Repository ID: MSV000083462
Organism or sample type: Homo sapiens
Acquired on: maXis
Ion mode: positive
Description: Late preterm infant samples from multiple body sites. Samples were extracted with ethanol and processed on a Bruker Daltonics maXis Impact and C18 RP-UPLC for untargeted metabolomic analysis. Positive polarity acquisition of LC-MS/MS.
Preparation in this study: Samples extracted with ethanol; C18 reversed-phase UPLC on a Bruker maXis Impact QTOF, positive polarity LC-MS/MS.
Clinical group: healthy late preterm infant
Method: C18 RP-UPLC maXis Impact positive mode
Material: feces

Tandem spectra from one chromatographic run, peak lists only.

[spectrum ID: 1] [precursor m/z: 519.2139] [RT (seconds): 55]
# m/z;Relative
132.0817;2
144.0809;3
146.0604;16
147.0650;1
149.0609;2
159.0936;5
170.0664;1
188.0707;100
189.0737;15
190.0680;1
205.0970;28
206.1002;4
337.1067;2

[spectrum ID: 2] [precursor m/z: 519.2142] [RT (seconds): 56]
# m/z;Relative
132.0815;2
144.0813;2
146.0598;11
147.0624;1
159.0927;3
188.0704;100
189.0735;13
205.0964;18
206.1005;4
337.1008;3
365.1288;1

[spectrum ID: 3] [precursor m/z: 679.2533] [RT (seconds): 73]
# m/z;Relative
337.1039;57
338.1047;10
339.1108;1
365.1365;100
366.1381;21
367.1380;2
391.0865;2
622.0293;2

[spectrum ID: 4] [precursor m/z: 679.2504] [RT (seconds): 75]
# m/z;Relative
337.1043;54
338.1074;14
339.1101;2
365.1367;100
366.1388;24
367.1110;1
367.1457;4
391.0888;3
622.0285;1

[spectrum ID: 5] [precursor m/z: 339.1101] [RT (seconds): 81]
# m/z;Relative
105.0337;18
163.0743;28
169.0188;5
337.1041;100

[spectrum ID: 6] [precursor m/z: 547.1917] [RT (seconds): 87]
# m/z;Relative
105.0347;2
149.0578;2
197.0123;2
233.0770;15
337.0229;3
337.1042;100
338.1068;21
339.1099;3

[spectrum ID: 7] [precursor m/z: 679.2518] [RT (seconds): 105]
# m/z;Relative
337.1053;52
338.1082;12
339.1123;2
365.0422;1
365.0892;5
365.1357;100
366.1394;24
367.1446;2
391.0895;1
485.0748;1

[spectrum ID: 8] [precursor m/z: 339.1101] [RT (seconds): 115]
# m/z;Relative
105.0348;22
131.0027;5
149.0157;4
163.0751;14
215.0189;4
235.0557;5
337.1042;100
339.1063;6

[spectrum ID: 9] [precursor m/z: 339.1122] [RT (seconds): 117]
# m/z;Relative
105.0337;39
149.0093;5
151.0089;6
163.0753;11
215.0262;4
235.0478;5
337.1041;100

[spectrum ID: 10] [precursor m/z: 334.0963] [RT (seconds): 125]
# m/z;Relative
105.0341;29
106.0378;1
149.0165;1
149.0598;100
150.0628;10
215.0215;1

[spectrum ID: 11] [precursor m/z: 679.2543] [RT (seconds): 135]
# m/z;Relative
243.1001;1
337.1047;57
338.1075;10
339.1128;1
365.1363;100
366.1396;21
367.1445;3
622.0272;1

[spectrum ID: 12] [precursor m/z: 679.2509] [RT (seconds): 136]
# m/z;Relative
337.1042;50
338.1085;11
365.1356;100
366.0922;1
366.1390;21
367.1423;2
391.0857;1

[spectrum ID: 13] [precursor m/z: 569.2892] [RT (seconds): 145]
# m/z;Relative
132.1108;5
164.1062;13
196.1340;16
199.1787;7
210.1131;6
229.1668;5
230.1392;11
245.1875;15
277.1894;6
323.1271;6
323.1974;100
324.1989;20
353.2087;20
371.2184;21
372.2228;6
389.2266;17
392.1897;6
533.2712;9
551.2866;5

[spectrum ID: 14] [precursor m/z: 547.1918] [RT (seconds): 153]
# m/z;Relative
105.0324;2
233.0782;14
234.0880;3
337.0343;2
337.1047;100
338.1063;15
339.1119;3

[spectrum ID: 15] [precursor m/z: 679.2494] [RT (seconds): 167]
# m/z;Relative
243.1007;2
337.1053;54
338.1086;11
365.0537;1
365.1370;100
366.1414;22
367.1445;3
622.0270;1

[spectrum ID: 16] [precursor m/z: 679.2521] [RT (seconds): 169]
# m/z;Relative
337.1047;52
338.1071;7
365.0221;2
365.1365;100
366.1398;23
367.1443;2

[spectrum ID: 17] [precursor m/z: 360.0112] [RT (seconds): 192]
# m/z;Relative
105.0340;82
106.0415;5
163.0751;100
164.0801;11
215.0201;4

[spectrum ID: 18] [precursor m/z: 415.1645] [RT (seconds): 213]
# m/z;Relative
149.0613;1
171.0345;3
189.0448;5
209.0486;5
227.0593;33
228.0612;3
245.0702;89
246.0733;9
247.0712;2
249.0623;1
261.0447;1
263.0808;100
264.0852;9
265.0824;2
267.0716;1
268.0859;1
281.0910;7
286.0978;1
415.1641;6

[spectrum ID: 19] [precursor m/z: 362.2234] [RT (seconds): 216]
# m/z;Relative
89.0583;6
105.0339;92
106.0360;6
135.0507;5
149.0599;6
163.0760;100
164.0786;14
179.0030;10

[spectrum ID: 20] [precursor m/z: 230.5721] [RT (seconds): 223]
# m/z;Relative
77.0401;5
95.0494;12
100.9921;4
105.0343;100
106.0379;9
107.0401;1
117.0023;3
119.0007;2
137.0126;2
145.0175;3
149.0598;47
150.0636;7
160.9915;13
161.9933;1
163.0280;8
179.0011;29
180.0034;3
181.0374;3
184.0052;2
197.0133;48
198.0141;5
199.0155;1
201.0061;1
215.0231;78
216.0266;7
219.0157;1

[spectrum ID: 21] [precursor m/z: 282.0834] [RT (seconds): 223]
# m/z;Relative
95.0490;12
105.0345;80
106.0380;11
149.0586;15
160.9897;8
179.0016;30
180.0097;5
181.0372;7
197.0129;50
198.0131;6
215.0222;100
216.0255;17
233.0345;5
267.0520;6

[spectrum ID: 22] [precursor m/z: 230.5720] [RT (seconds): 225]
# m/z;Relative
95.0485;8
105.0346;100
106.0371;10
149.0597;35
150.0624;10
179.0016;13
197.0132;27
215.0225;25
216.0279;5

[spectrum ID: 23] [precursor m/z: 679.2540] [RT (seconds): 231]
# m/z;Relative
311.0806;1
333.0625;6
334.0671;2
335.0691;1
337.1045;50
338.1061;9
339.1129;1
365.1367;100
365.1960;1
366.1403;31
367.1427;4
367.2094;2
385.0493;1
391.0870;2
570.2443;1
586.2161;1
622.0261;1

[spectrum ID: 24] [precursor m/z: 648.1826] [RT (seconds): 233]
# m/z;Relative
149.0605;2
333.0633;49
334.0665;8
335.0617;6
335.1854;2
337.1053;100
338.1096;18
339.1111;2

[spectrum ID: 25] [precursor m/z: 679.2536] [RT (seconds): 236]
# m/z;Relative
337.1053;52
338.1082;8
339.1112;2
365.1368;100
366.1404;23
367.1444;3

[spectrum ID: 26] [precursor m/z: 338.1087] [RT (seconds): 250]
# m/z;Relative
85.0280;15
149.0122;18
215.0222;36
338.1100;100

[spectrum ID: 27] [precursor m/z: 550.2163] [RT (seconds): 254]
# m/z;Relative
145.1039;1
148.0037;2
163.0770;1
233.0786;8
234.0829;2
337.1050;66
338.1096;17
339.1103;2
407.0499;2
409.2375;3
532.2187;2
534.2518;2
550.2167;100

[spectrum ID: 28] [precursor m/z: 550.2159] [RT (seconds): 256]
# m/z;Relative
163.0773;3
233.0784;21
234.0791;3
235.1358;2
337.1053;100
338.1091;35
339.1114;5
536.2444;4
550.2180;27

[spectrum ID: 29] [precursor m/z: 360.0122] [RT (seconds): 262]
# m/z;Relative
105.0338;83
106.0361;11
149.0617;5
163.0762;100
164.0797;11
277.0916;5

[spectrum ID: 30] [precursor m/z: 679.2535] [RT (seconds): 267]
# m/z;Relative
243.1026;1
337.1054;60
338.1092;10
339.1127;2
365.1374;100
366.1403;27
367.1423;2
391.0832;1

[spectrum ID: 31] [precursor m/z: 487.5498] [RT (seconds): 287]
# m/z;Relative
105.0346;27
149.0594;21
163.0772;18
179.0046;23
197.0115;21
215.0215;19
267.0551;22
285.0676;38
299.1414;23
337.2486;22
338.2531;27
391.0862;20
412.2904;46
413.2729;100
430.3011;20
470.2934;35

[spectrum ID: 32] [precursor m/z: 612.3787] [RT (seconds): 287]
# m/z;Relative
158.0787;7
209.1332;8
213.1647;4
227.1423;13
241.1950;4
319.2460;15
337.1023;10
337.2525;39
338.2577;16
412.2842;100
413.2906;35
414.2871;5
430.2953;23
431.3040;9
448.3049;5
504.2650;16
506.2786;6
520.2349;6
521.2383;5

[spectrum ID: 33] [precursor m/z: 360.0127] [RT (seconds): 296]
# m/z;Relative
85.0288;16
105.0345;88
106.0375;7
149.0616;5
163.0752;100
164.0814;11
215.0203;5
267.0516;5

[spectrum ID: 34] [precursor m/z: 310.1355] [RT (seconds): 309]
# m/z;Relative
95.0878;35
105.0322;53
193.1197;38
197.0116;48
215.0241;82
310.1372;100

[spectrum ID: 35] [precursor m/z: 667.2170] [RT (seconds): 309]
# m/z;Relative
337.1057;55
338.1073;15
351.1844;2
353.1006;100
354.1043;21
622.0314;7

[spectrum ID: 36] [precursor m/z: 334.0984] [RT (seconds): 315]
# m/z;Relative
77.0404;1
105.0337;33
106.0362;2
121.0275;1
149.0094;1
149.0607;100
150.0644;8
151.0670;1
160.9918;2
179.0025;2
197.0115;3
215.0247;3

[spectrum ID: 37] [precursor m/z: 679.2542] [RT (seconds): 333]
# m/z;Relative
243.0972;1
337.1055;50
338.1093;10
365.1378;100
366.1407;23
367.1462;4
385.1919;2

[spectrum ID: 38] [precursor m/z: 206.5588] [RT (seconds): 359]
# m/z;Relative
84.9621;6
95.0505;10
105.0349;100
117.0043;10
150.9845;18
160.9914;23
168.9999;7
179.0028;38
180.0065;6
197.0131;84

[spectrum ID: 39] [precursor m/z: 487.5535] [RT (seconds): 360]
# m/z;Relative
95.0507;1
105.0343;30
106.0380;2
149.0608;54
150.0635;4
160.9928;1
179.0035;3
197.0131;7
215.0243;11
267.0567;5
273.0783;2
285.0663;9
334.0988;100
335.1019;4
345.0673;3
371.0828;10
372.0874;2
389.0930;8
390.0962;2
475.1102;25
476.1131;6

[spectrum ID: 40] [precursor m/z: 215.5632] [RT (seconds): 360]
# m/z;Relative
77.0396;5
95.0497;10
105.0352;100
106.0382;4
117.0023;5
160.9925;13
179.0032;40
180.0067;3
184.0084;5
196.9684;2
197.0137;75
198.0156;5
202.0157;3
